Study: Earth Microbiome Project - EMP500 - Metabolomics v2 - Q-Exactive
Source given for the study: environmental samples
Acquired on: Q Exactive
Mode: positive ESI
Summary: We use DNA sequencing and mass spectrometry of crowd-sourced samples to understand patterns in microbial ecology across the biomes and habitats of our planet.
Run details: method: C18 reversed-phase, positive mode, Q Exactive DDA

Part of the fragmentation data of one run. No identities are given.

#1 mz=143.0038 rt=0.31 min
# TALL, >40%
119.9877, 137.9983, 60.9510
# MEDIUM, 10-40%
97.0761, 82.9451, 129.0203, 101.9772
# SHORT, <10%
106.0042, 101.0251, 119.0190

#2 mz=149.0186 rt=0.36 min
# TALL, >40%
62.9822
# MEDIUM, 10-40%
105.0336, 149.0183
# SHORT, <10%
104.9926

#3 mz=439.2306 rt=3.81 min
# TALL, >40%
439.2317
# MEDIUM, 10-40%
309.1298, 86.0965
# SHORT, <10%
196.9334, 90.9076, 51.9045

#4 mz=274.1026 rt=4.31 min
# TALL, >40%
274.1030
# MEDIUM, 10-40%
202.1176, 62.9821
# SHORT, <10%
176.0663, 162.0513, 241.0145

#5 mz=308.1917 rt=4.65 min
# TALL, >40%
308.1915
# MEDIUM, 10-40%
219.1739

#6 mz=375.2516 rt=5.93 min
# TALL, >40%
375.2516
# MEDIUM, 10-40%
209.1151
# SHORT, <10%
81.0701, 149.0964, 283.2072, 153.0408, 289.1768, 159.1176

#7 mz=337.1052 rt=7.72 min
# TALL, >40%
337.1049
# MEDIUM, 10-40%
72.0811
# SHORT, <10%
310.3047, 64.9781, 104.9730

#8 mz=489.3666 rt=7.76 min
# TALL, >40%
375.2120, 261.1439
# MEDIUM, 10-40%
489.3642, 62.9822
# SHORT, <10%
177.0492

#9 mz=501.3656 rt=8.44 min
# TALL, >40%
386.3031, 501.3667, 100.1121
# MEDIUM, 10-40%
138.0524
# SHORT, <10%
364.3201, 494.5136

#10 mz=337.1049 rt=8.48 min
# TALL, >40%
64.9778, 337.1045
# MEDIUM, 10-40%
200.9524
# SHORT, <10%
330.0567, 317.8544, 119.0915, 63.9026, 55.9247

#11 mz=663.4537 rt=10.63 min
# TALL, >40%
495.2664, 439.2034, 383.1409
# MEDIUM, 10-40%
551.3291, 327.0786, 57.0704, 607.3931
# SHORT, <10%
161.1279, 299.6731, 58.9837

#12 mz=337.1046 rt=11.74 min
# TALL, >40%
64.9778, 337.1046
# MEDIUM, 10-40%
200.9523
# SHORT, <10%
79.1002, 67.9991

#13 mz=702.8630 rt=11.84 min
# TALL, >40%
226.9517, 158.9642, 90.9767
# MEDIUM, 10-40%
362.9276

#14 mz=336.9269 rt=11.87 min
# TALL, >40%
64.9778
# MEDIUM, 10-40%
200.9522

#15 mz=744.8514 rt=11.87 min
# TALL, >40%
200.9522, 64.9778
# MEDIUM, 10-40%
336.9268
# SHORT, <10%
404.9154, 90.9764, 226.9504, 158.9640, 562.8790, 190.8792, 663.1309, 403.2280, 104.9095, 549.4961, 236.0187

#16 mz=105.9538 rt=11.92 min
# TALL, >40%
97.0077, 64.9277
# MEDIUM, 10-40%
99.0034, 78.9973
# SHORT, <10%
60.9869

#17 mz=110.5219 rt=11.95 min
# TALL, >40%
88.0043, 87.0042
# MEDIUM, 10-40%
97.0096, 77.9990
# SHORT, <10%
96.0093

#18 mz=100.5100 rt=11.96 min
# TALL, >40%
59.9307
# MEDIUM, 10-40%
89.0021, 72.9375, 98.0073, 90.9478, 57.9353
# SHORT, <10%
93.9560, 75.9456, 59.0609, 58.9432

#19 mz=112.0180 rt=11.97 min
# TALL, >40%
89.0021, 70.9422, 88.9525, 98.0073
# MEDIUM, 10-40%
106.9630
# SHORT, <10%
88.0044

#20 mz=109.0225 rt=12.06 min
# TALL, >40%
67.9353, 86.0066
# MEDIUM, 10-40%
77.0014
# SHORT, <10%
95.0118, 85.9456, 72.9375, 90.9478

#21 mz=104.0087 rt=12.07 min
# TALL, >40%
97.0077, 62.9295
# MEDIUM, 10-40%
78.9973
# SHORT, <10%
99.0033, 60.9870

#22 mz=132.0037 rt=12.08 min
# TALL, >40%
72.9375, 90.9478, 113.9638
# MEDIUM, 10-40%
88.0043, 122.0193, 108.9583, 62.9295, 121.9662, 90.9033, 97.0096, 99.0033, 89.0021
# SHORT, <10%
98.0073, 115.9639
